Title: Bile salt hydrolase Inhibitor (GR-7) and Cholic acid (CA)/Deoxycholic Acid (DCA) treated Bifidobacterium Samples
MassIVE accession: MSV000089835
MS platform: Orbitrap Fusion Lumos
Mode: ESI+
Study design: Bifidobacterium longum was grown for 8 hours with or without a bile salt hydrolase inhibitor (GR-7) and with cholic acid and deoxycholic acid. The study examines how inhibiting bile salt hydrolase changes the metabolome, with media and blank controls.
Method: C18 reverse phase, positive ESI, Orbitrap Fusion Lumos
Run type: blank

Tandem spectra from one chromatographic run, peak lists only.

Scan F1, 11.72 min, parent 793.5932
strong, 50-100% at m/z 184.0736.
medium, 10-50% at m/z 185.0771	793.5953.
weak, 0-10% at m/z 86.0964	125.0000.

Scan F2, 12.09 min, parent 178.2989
strong, 50-100% at m/z 86.9847	88.0091	132.0527	154.8680.

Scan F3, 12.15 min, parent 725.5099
strong, 50-100% at m/z 627.5367	725.5139.
medium, 10-50% at m/z 269.2278	287.2390	341.3078	605.5543.
weak, 0-10% at m/z 95.0860	120.9668	123.1178	343.2643.

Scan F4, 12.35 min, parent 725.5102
strong, 50-100% at m/z 627.5372	725.5139.
medium, 10-50% at m/z 120.9668	287.2389	341.3073	605.5542.
weak, 0-10% at m/z 95.0860	97.1017	269.2282.

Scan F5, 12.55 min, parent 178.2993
strong, 50-100% at m/z 63.0141	81.0785	109.1093	125.9161	134.0965	138.1061.

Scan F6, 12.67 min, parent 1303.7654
strong, 50-100% at m/z 664.6248.

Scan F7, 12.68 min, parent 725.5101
strong, 50-100% at m/z 627.5374	725.5143.
medium, 10-50% at m/z 120.9668	287.2388	605.5547.
weak, 0-10% at m/z 95.0862	269.2278	341.3081.

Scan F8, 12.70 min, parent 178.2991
strong, 50-100% at m/z 62.0285	146.8307	176.0483.

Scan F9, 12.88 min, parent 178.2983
strong, 50-100% at m/z 101.0802	103.0213	156.9476.

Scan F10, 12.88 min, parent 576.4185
strong, 50-100% at m/z 251.0470	391.2040	461.2826	531.3608.
medium, 10-50% at m/z 321.1255	576.4197.

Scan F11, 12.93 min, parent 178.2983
strong, 50-100% at m/z 134.0779	134.0962	148.8981	155.0532.
medium, 10-50% at m/z 96.0218.

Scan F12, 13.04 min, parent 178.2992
strong, 50-100% at m/z 155.0531.

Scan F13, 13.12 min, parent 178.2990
strong, 50-100% at m/z 119.9164	134.0965	155.0529.

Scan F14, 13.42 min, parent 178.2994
strong, 50-100% at m/z 134.0962	149.1197.
medium, 10-50% at m/z 75.0261	104.0040	155.0531	159.9751	163.1354.

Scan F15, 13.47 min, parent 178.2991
strong, 50-100% at m/z 134.0965	149.1201.
medium, 10-50% at m/z 93.0527	111.1039	118.9699	121.0885	155.0531.

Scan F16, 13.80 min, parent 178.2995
strong, 50-100% at m/z 134.0965	149.1200.
medium, 10-50% at m/z 121.0885	163.1358.

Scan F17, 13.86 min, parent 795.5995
strong, 50-100% at m/z 184.0736.
medium, 10-50% at m/z 185.0771	186.0780	795.6038.
weak, 0-10% at m/z 86.0965	124.9999	655.5668.

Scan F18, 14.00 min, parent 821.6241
strong, 50-100% at m/z 184.0736.
medium, 10-50% at m/z 185.0771	821.6248.
weak, 0-10% at m/z 124.9999.

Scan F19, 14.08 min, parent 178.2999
strong, 50-100% at m/z 134.0965.
medium, 10-50% at m/z 149.1200	163.1356.
weak, 0-10% at m/z 73.9765	107.0730	121.0889.

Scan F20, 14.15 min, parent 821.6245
strong, 50-100% at m/z 184.0736.
medium, 10-50% at m/z 185.0771	821.6251.
weak, 0-10% at m/z 125.0000.

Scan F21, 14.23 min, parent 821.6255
strong, 50-100% at m/z 184.0736.
medium, 10-50% at m/z 185.0771	821.6250.
weak, 0-10% at m/z 124.9999.

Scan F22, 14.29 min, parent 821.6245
strong, 50-100% at m/z 184.0737.
medium, 10-50% at m/z 185.0772	821.6261.
weak, 0-10% at m/z 125.0000.

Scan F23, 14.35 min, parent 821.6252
strong, 50-100% at m/z 184.0735.
medium, 10-50% at m/z 185.0771	821.6245.
weak, 0-10% at m/z 124.9999.

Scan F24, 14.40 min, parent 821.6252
strong, 50-100% at m/z 184.0735.
medium, 10-50% at m/z 185.0771	821.6243.
weak, 0-10% at m/z 124.9999.

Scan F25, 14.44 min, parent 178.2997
strong, 50-100% at m/z 134.0965.
medium, 10-50% at m/z 121.0888	149.1199	163.1357.
weak, 0-10% at m/z 50.9179	64.0449	76.0307	106.8722	138.0526.

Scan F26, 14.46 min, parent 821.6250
strong, 50-100% at m/z 184.0737.
medium, 10-50% at m/z 125.0000	185.0772	821.6259.

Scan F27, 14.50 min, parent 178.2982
strong, 50-100% at m/z 134.0965	149.1200.
medium, 10-50% at m/z 121.0885	163.1360.
weak, 0-10% at m/z 77.9285	135.1046	162.1283	166.8850.

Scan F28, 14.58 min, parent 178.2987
strong, 50-100% at m/z 134.0965	149.1200.
medium, 10-50% at m/z 121.0886	135.1045	163.1357.
weak, 0-10% at m/z 56.0480	99.8989	133.9406	164.0517.

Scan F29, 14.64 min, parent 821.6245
strong, 50-100% at m/z 184.0737.
medium, 10-50% at m/z 125.0000	185.0771	821.6256.

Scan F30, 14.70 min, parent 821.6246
strong, 50-100% at m/z 184.0736.
medium, 10-50% at m/z 185.0771	821.6248.
weak, 0-10% at m/z 125.0000.
